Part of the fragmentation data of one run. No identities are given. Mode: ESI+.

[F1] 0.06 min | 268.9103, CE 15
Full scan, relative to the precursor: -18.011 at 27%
238.978 : 35.1; 228.887 : 44.7; 226.926 : 37.2; 226.876 : 68.1; 221.244 : 31.9; 220.878 : 37.2; 210.878 : 37.2; 192.911 : 33.0; 192.870 : 33.8; 184.859 : 35.1; 177.131 : 100.0; 153.866 : 31.9; 149.912 : 68.7; 132.907 : 39.4; 121.018 : 43.6; 99.067 : 31.9; 75.907 : 29.8; 64.094 : 36.2

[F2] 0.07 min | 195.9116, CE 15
185.163 : 24.2; 156.972 : 83.9; 156.891 : 24.2; 138.966 : 100.0; 138.947 : 22.6; 136.931 : 41.9; 132.902 : 24.2; 130.925 : 24.2; 120.956 : 69.3; 120.946 : 38.7; 117.936 : 27.4; 117.021 : 24.2; 74.096 : 28.5

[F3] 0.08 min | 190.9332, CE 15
150.915 : 38.5; 149.954 : 26.9; 140.983 : 42.3; 135.046 : 32.7; 132.903 : 67.3; 110.977 : 28.9; 105.060 : 30.5; 104.959 : 100.0; 98.053 : 42.3; 77.038 : 90.2; 75.022 : 60.9; 70.941 : 44.2

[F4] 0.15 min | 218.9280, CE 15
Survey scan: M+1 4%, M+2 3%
201.923 : 45.9; 186.936 : 65.6; 179.927 : 36.1; 164.921 : 36.1; 156.890 : 54.1; 155.013 : 34.4; 151.921 : 34.4; 151.863 : 52.4; 150.913 : 100.0; 149.907 : 88.5; 136.937 : 29.5; 133.910 : 32.9; 133.905 : 17.9; 132.904 : 37.3; 130.967 : 24.6; 130.910 : 90.2; 115.052 : 41.0

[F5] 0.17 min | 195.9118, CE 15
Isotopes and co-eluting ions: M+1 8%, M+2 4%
177.837 : 31.9; 163.160 : 34.8; 158.911 : 30.4; 150.915 : 49.3; 147.856 : 62.3; 144.889 : 46.4; 143.103 : 27.5; 138.966 : 48.5; 138.961 : 42.8; 136.172 : 75.3; 135.894 : 33.3; 135.062 : 56.5; 132.133 : 31.9; 126.038 : 37.7; 124.964 : 23.2; 105.141 : 34.5; 97.953 : 100.0; 76.095 : 42.0

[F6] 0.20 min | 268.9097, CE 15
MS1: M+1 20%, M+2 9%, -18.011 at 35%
248.891 : 29.9; 220.844 : 22.2; 214.009 : 22.2; 212.879 : 28.9; 210.881 : 68.5; 209.872 : 18.3; 201.855 : 18.3; 199.857 : 21.2; 198.929 : 23.1; 192.870 : 100.0; 172.861 : 34.7; 167.089 : 33.8; 142.166 : 22.2; 140.916 : 24.1; 139.930 : 23.1; 132.904 : 25.1; 98.038 : 27.0; 95.048 : 29.8

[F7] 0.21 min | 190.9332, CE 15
163.061 : 12.8; 152.954 : 10.6; 150.913 : 44.7; 139.071 : 10.6; 134.905 : 12.8; 133.164 : 17.0; 132.903 : 100.0; 122.970 : 12.8; 111.948 : 15.6; 105.965 : 17.7; 93.032 : 11.3; 83.942 : 14.2

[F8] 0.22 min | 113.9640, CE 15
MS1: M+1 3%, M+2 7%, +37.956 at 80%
72.934 : 100.0

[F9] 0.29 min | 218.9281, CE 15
217.096 : 72.0; 185.225 : 38.0; 178.913 : 96.0; 171.892 : 100.0; 168.927 : 42.0; 151.923 : 34.5; 151.918 : 79.3; 150.915 : 34.0; 149.132 : 53.9; 142.926 : 30.0; 128.063 : 44.0; 123.120 : 76.0; 116.911 : 44.0; 115.107 : 28.0

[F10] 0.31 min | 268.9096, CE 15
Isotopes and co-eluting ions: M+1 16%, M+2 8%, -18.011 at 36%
261.949 : 20.4; 223.058 : 10.2; 210.882 : 100.0; 207.949 : 11.9; 199.975 : 24.5; 192.881 : 11.6; 181.944 : 11.9; 166.931 : 16.0; 164.922 : 13.3; 159.888 : 18.4; 155.862 : 12.2; 149.936 : 10.5; 149.901 : 14.3; 140.915 : 11.9; 140.141 : 9.9; 132.905 : 20.1; 114.851 : 26.2; 62.974 : 15.0

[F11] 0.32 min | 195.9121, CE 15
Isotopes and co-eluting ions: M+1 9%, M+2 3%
161.979 : 100.0; 153.910 : 86.8; 152.093 : 73.4; 138.968 : 34.2; 138.963 : 56.6; 138.951 : 96.2; 132.904 : 62.5; 130.930 : 46.7; 128.899 : 53.4; 120.952 : 60.1; 120.940 : 93.5; 72.937 : 56.7

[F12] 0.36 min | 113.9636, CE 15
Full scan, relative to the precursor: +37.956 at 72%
75.704 : 100.0

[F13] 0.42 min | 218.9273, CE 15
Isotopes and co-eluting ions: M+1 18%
217.083 : 31.5; 216.083 : 21.4; 205.854 : 19.1; 202.857 : 16.9; 178.905 : 33.7; 177.901 : 46.1; 151.923 : 95.5; 150.917 : 39.3; 143.072 : 21.4; 133.910 : 100.0; 132.904 : 100.0; 131.917 : 21.4; 122.915 : 32.6; 111.891 : 15.7; 109.992 : 39.3

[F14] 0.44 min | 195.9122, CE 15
174.097 : 44.2; 166.900 : 41.9; 156.961 : 53.1; 152.060 : 79.1; 146.999 : 41.9; 140.127 : 48.8; 139.951 : 72.1; 134.895 : 62.8; 133.913 : 34.9; 133.073 : 45.6; 110.068 : 62.8; 105.945 : 34.9; 93.042 : 53.5; 89.992 : 100.0; 85.064 : 34.9; 71.034 : 34.9; 67.959 : 48.8; 60.988 : 46.5

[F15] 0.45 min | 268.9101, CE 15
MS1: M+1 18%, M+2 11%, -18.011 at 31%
258.860 : 36.3; 228.889 : 34.5; 218.880 : 23.0; 212.885 : 25.7; 210.882 : 100.0; 202.836 : 23.0; 192.871 : 85.8; 170.868 : 29.2; 152.908 : 23.0; 149.909 : 24.8; 148.918 : 23.8; 137.007 : 40.7; 134.911 : 30.1; 132.906 : 41.0; 132.903 : 36.7; 119.882 : 27.4; 105.971 : 21.0; 90.122 : 21.2

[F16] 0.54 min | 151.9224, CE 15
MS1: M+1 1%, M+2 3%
138.700 : 100.0

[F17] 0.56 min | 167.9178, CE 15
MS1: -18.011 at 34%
156.964 : 100.0; 112.959 : 66.7; 99.945 : 90.5; 99.074 : 66.7; 86.953 : 71.4

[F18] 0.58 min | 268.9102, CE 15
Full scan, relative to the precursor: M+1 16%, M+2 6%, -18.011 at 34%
264.810 : 84.3; 259.024 : 29.9; 239.088 : 36.9; 228.889 : 29.0; 210.881 : 100.0; 210.873 : 59.0; 207.869 : 80.8; 192.872 : 43.9; 192.820 : 36.9; 182.937 : 29.0; 172.862 : 43.0; 171.981 : 44.8; 156.031 : 51.8; 155.856 : 35.1; 148.126 : 27.2; 133.912 : 31.6; 132.905 : 70.3; 100.021 : 32.5

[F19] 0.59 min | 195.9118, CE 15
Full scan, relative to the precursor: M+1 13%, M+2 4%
181.088 : 100.0; 157.055 : 16.1; 156.959 : 22.6; 150.916 : 29.0; 139.862 : 25.8; 132.902 : 76.4; 113.967 : 17.8; 83.975 : 21.5; 68.932 : 16.1

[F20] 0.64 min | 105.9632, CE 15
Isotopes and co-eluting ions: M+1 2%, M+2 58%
101.120 : 24.6; 97.039 : 43.8; 95.919 : 35.1; 90.974 : 100.0; 87.965 : 50.9

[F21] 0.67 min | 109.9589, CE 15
53.204 : 100.0

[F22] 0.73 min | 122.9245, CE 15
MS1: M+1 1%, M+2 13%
96.070 : 100.0

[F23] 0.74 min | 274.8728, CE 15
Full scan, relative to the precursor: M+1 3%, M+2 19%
254.260 : 20.2; 238.002 : 14.7; 218.082 : 33.9; 207.200 : 15.5; 201.917 : 23.9; 201.049 : 20.2; 199.884 : 14.7; 194.022 : 36.7; 166.804 : 67.9; 137.875 : 16.5; 130.948 : 31.2; 130.049 : 13.8; 126.949 : 18.0; 124.960 : 100.0; 122.956 : 15.6; 111.957 : 17.4; 97.025 : 40.4; 72.079 : 23.9

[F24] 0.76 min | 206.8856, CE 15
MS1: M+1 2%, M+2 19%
180.079 : 61.8; 163.985 : 50.6; 148.972 : 40.0; 85.029 : 100.0; 73.912 : 50.9

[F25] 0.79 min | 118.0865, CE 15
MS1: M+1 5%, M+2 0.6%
118.088 : 100.0; 109.055 : 14.1; 96.999 : 6.1

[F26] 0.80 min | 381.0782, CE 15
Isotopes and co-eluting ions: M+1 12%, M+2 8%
320.978 : 23.4; 290.975 : 16.6; 276.997 : 49.1; 260.938 : 24.2; 255.805 : 17.4; 225.956 : 18.9; 203.055 : 100.0; 203.049 : 72.2; 181.062 : 24.2; 168.998 : 14.3; 167.959 : 22.7; 163.923 : 24.8; 145.139 : 17.2; 145.008 : 16.6; 123.100 : 17.4; 100.006 : 24.9; 97.995 : 25.7; 83.931 : 21.1

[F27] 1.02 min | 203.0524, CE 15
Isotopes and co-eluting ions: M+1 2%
169.006 : 11.9; 163.969 : 19.0; 162.881 : 18.2; 161.957 : 19.0; 158.130 : 49.2; 145.864 : 12.7; 133.006 : 41.3; 115.954 : 100.0; 114.996 : 50.8; 114.967 : 19.0; 112.956 : 14.2; 87.002 : 25.4; 85.943 : 15.1; 85.029 : 19.0; 72.936 : 13.5; 71.930 : 11.9; 70.959 : 14.3

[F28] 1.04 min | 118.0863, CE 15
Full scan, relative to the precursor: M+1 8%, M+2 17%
118.088 : 100.0; 103.053 : 25.9

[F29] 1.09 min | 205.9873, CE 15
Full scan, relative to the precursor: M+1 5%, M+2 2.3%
185.927 : 47.1; 167.917 : 27.5; 157.049 : 58.0; 149.904 : 90.8; 149.071 : 23.5; 146.887 : 26.0; 144.955 : 31.1; 133.904 : 47.0; 132.968 : 26.0; 132.903 : 100.0; 130.899 : 19.3; 127.007 : 52.9; 126.949 : 21.7; 118.067 : 27.1; 118.063 : 19.6; 111.923 : 37.8; 90.947 : 29.4; 55.933 : 20.2

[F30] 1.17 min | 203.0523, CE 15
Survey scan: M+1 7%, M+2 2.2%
188.073 : 75.7; 186.091 : 43.2; 166.051 : 56.7; 162.916 : 43.2; 159.047 : 51.4; 149.905 : 94.6; 144.865 : 56.7; 137.966 : 59.5; 130.908 : 43.2; 129.085 : 48.7; 118.063 : 72.8; 115.956 : 86.5; 114.996 : 94.6; 105.069 : 86.5; 89.964 : 70.3; 86.999 : 43.2; 84.940 : 89.2; 79.003 : 100.0

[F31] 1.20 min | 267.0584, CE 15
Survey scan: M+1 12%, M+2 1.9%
264.130 : 100.0; 250.057 : 74.6; 245.851 : 47.8; 220.920 : 43.3; 220.860 : 43.3; 193.926 : 65.7; 182.844 : 80.6; 179.977 : 53.7; 174.873 : 34.3; 167.915 : 46.3; 167.873 : 35.8; 166.980 : 65.7; 152.902 : 82.1; 149.904 : 34.3; 149.019 : 37.3; 139.903 : 44.8; 137.046 : 38.8; 86.977 : 61.2

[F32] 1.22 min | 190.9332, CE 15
136.063 : 100.0; 133.903 : 20.0; 132.900 : 30.0; 113.007 : 32.2; 112.906 : 17.8; 107.907 : 40.0; 107.050 : 16.7

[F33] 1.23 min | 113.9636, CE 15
113.321 : 100.0; 113.035 : 93.0

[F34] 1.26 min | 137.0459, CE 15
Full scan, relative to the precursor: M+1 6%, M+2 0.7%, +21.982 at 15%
137.048 : 100.0; 119.038 : 32.3; 116.973 : 16.2; 110.037 : 11.5; 98.959 : 11.5; 96.074 : 25.3; 94.043 : 14.6; 92.093 : 13.1; 91.054 : 16.2; 55.935 : 11.3

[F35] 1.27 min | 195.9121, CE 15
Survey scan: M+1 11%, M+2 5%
174.051 : 59.0; 168.215 : 43.4; 166.986 : 40.7; 159.942 : 51.6; 138.967 : 84.1; 138.955 : 43.4; 132.904 : 73.2; 114.939 : 95.0; 110.977 : 42.3; 110.972 : 90.6; 78.967 : 100.0; 72.962 : 63.9; 66.987 : 40.7

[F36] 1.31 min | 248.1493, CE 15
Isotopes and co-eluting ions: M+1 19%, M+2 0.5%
241.970 : 12.7; 221.824 : 12.7; 189.990 : 16.3; 185.928 : 28.5; 178.911 : 22.6; 176.819 : 25.8; 172.922 : 12.1; 168.925 : 29.0; 167.915 : 53.1; 151.921 : 27.4; 150.915 : 63.7; 149.907 : 100.0; 149.057 : 13.1; 134.905 : 17.7; 133.911 : 58.0; 133.903 : 12.7; 132.905 : 83.6; 112.990 : 12.7

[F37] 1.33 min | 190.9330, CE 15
184.987 : 17.3; 184.102 : 14.9; 177.057 : 13.6; 167.975 : 9.3; 159.883 : 21.7; 150.913 : 37.2; 146.089 : 13.0; 138.969 : 13.0; 132.906 : 100.0; 125.956 : 16.7; 121.841 : 11.8; 114.066 : 11.8; 113.964 : 36.0; 112.990 : 24.2; 107.048 : 36.0; 91.896 : 17.4; 84.958 : 8.7; 65.027 : 10.5

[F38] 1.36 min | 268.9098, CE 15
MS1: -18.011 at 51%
210.881 : 30.3; 210.868 : 28.3; 197.938 : 35.0; 185.930 : 49.2; 169.881 : 30.3; 168.111 : 26.5; 167.918 : 48.2; 150.910 : 53.9; 149.906 : 39.5; 149.000 : 28.4; 137.051 : 40.7; 137.044 : 100.0; 135.002 : 29.2; 132.904 : 84.2; 131.916 : 36.9; 113.026 : 23.6; 102.967 : 27.4; 68.051 : 35.0

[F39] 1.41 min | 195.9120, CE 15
181.958 : 30.7; 180.985 : 22.6; 178.201 : 51.7; 172.938 : 43.6; 156.894 : 29.1; 155.086 : 31.7; 154.912 : 59.6; 139.953 : 100.0; 138.963 : 30.7; 122.976 : 36.6; 118.923 : 24.2; 113.962 : 54.7

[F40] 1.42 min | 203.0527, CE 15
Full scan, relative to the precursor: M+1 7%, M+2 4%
160.957 : 48.5; 148.918 : 44.2; 147.065 : 55.8; 145.063 : 81.4; 142.061 : 83.7; 133.075 : 53.5; 132.972 : 83.7; 132.902 : 46.5; 126.946 : 100.0; 118.067 : 70.8; 118.063 : 82.7; 117.058 : 67.4; 116.949 : 64.4; 116.012 : 58.2; 115.055 : 97.7; 113.953 : 45.7; 74.950 : 62.8; 72.938 : 81.4

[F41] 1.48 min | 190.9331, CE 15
166.972 : 40.1; 162.160 : 87.5; 147.893 : 47.4; 142.965 : 30.4; 135.042 : 49.8; 133.902 : 28.0; 132.907 : 18.2; 132.902 : 87.5; 130.906 : 25.5; 120.072 : 35.3; 119.077 : 21.9; 107.051 : 29.8; 107.048 : 100.0; 104.976 : 20.7; 104.959 : 38.9; 70.941 : 27.4

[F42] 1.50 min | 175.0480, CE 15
132.957 : 83.8; 130.065 : 100.0; 129.111 : 34.9; 118.920 : 32.6; 104.051 : 37.2; 84.041 : 53.5

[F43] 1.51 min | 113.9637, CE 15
72.936 : 100.0

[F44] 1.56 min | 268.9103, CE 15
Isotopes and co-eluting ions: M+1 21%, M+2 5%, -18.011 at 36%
212.918 : 2.1; 212.871 : 4.6; 210.879 : 14.0; 193.985 : 2.1; 168.917 : 2.4; 165.919 : 2.4; 150.915 : 4.2; 149.910 : 5.6; 138.050 : 3.6; 137.046 : 100.0; 136.064 : 11.0; 132.905 : 2.1; 120.042 : 2.8; 119.038 : 2.6; 119.034 : 7.1; 110.034 : 5.0; 100.111 : 3.3

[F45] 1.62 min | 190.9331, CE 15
174.992 : 21.8; 169.926 : 23.8; 152.901 : 13.9; 150.916 : 47.5; 145.078 : 40.6; 135.044 : 30.0; 135.041 : 15.2; 134.899 : 33.7; 132.905 : 100.0; 130.955 : 31.7; 118.067 : 18.8; 104.974 : 62.4; 104.957 : 62.4

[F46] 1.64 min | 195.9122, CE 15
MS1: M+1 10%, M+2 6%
156.979 : 91.3; 156.961 : 47.8; 152.062 : 32.6; 149.906 : 47.8; 138.963 : 100.0; 118.920 : 60.9; 114.982 : 32.6; 100.992 : 58.7; 91.053 : 56.5; 89.940 : 30.4

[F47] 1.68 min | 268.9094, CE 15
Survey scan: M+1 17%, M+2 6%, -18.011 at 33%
210.882 : 7.9; 192.872 : 3.0; 178.940 : 3.9; 169.910 : 2.3; 149.904 : 3.4; 138.051 : 2.4; 137.064 : 5.2; 137.048 : 6.5; 137.044 : 8.0; 136.062 : 100.0; 119.038 : 5.9; 119.034 : 8.2; 92.023 : 5.0

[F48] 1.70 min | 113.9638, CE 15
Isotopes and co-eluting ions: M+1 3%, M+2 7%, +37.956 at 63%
89.038 : 100.0

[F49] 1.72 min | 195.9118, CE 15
181.985 : 31.5; 174.225 : 46.7; 161.131 : 19.6; 156.963 : 37.0; 155.170 : 30.4; 155.003 : 32.6; 152.196 : 27.2; 150.915 : 20.7; 145.103 : 25.0; 143.159 : 28.3; 142.991 : 18.1; 140.847 : 18.5; 135.047 : 30.4; 133.981 : 25.0; 133.884 : 28.3; 125.114 : 100.0; 120.889 : 31.4; 107.863 : 35.9

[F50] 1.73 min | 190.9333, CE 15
184.915 : 11.8; 152.900 : 11.1; 150.915 : 24.3; 135.042 : 21.4; 133.907 : 16.2; 132.903 : 38.3; 119.084 : 31.7; 114.906 : 14.0; 107.958 : 12.5; 107.050 : 100.0; 84.960 : 11.8; 72.939 : 17.0; 71.929 : 10.3

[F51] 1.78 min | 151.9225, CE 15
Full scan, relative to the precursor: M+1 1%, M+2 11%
113.966 : 100.0; 113.963 : 83.5; 110.973 : 42.3; 82.981 : 38.8

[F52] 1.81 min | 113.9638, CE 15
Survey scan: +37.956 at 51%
91.054 : 59.0; 84.406 : 94.9; 56.880 : 100.0

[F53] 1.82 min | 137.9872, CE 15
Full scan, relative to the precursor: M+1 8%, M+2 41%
119.035 : 100.0; 115.148 : 71.4; 96.961 : 68.7

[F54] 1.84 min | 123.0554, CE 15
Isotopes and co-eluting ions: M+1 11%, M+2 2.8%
123.054 : 100.0; 90.637 : 54.8; 80.049 : 96.5

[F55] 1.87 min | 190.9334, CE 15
146.068 : 14.0; 135.042 : 28.9; 132.905 : 62.2; 132.899 : 100.0; 130.065 : 20.1; 123.855 : 17.4; 107.047 : 17.5; 97.932 : 18.4; 85.118 : 34.1; 74.026 : 16.6

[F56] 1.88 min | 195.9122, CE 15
156.890 : 43.5; 140.076 : 56.5; 137.964 : 41.3; 136.045 : 42.8; 120.941 : 58.7; 112.007 : 43.5; 105.958 : 45.5; 98.976 : 32.6; 98.060 : 100.0; 74.880 : 42.8

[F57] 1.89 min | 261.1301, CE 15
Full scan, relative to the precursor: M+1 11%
261.129 : 100.0; 206.848 : 8.6; 180.978 : 10.8; 175.009 : 8.0; 167.980 : 11.4; 167.917 : 9.2; 166.931 : 7.7; 158.925 : 15.4; 151.923 : 29.2; 149.925 : 9.5; 149.904 : 9.2; 140.921 : 7.7; 135.053 : 9.5; 134.925 : 8.0; 133.914 : 15.1; 120.881 : 9.5; 98.977 : 11.4; 79.053 : 10.2

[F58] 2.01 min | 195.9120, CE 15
173.016 : 22.7; 155.004 : 40.4; 154.999 : 64.1; 151.923 : 22.6; 146.994 : 21.4; 138.965 : 85.7; 138.951 : 45.4; 132.972 : 25.2; 132.905 : 28.8; 131.950 : 18.9; 128.986 : 20.2; 113.963 : 70.6; 108.075 : 20.2; 96.962 : 27.7; 84.960 : 36.5; 72.938 : 100.0; 72.934 : 34.5

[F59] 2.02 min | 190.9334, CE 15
168.927 : 76.2; 156.822 : 41.0; 154.018 : 31.3; 151.010 : 23.8; 150.027 : 49.2; 149.020 : 28.6; 148.919 : 34.9; 145.079 : 44.4; 135.042 : 100.0; 133.066 : 44.4; 132.905 : 71.4; 130.942 : 61.9; 122.952 : 38.1; 110.974 : 23.8; 107.048 : 88.9; 98.975 : 22.2; 93.057 : 31.7; 88.939 : 31.0

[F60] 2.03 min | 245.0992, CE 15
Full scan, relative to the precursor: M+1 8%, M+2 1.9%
165.924 : 29.2; 163.127 : 29.2; 158.061 : 36.1; 156.945 : 29.0; 156.893 : 43.1; 155.004 : 83.3; 148.920 : 26.4; 148.070 : 25.0; 147.913 : 45.8; 143.061 : 38.9; 136.063 : 31.9; 131.909 : 25.0; 130.911 : 45.8; 124.075 : 29.2; 118.920 : 100.0; 116.944 : 34.7; 90.043 : 26.4; 72.936 : 25.6

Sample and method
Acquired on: Waters SYNAPT G2-S
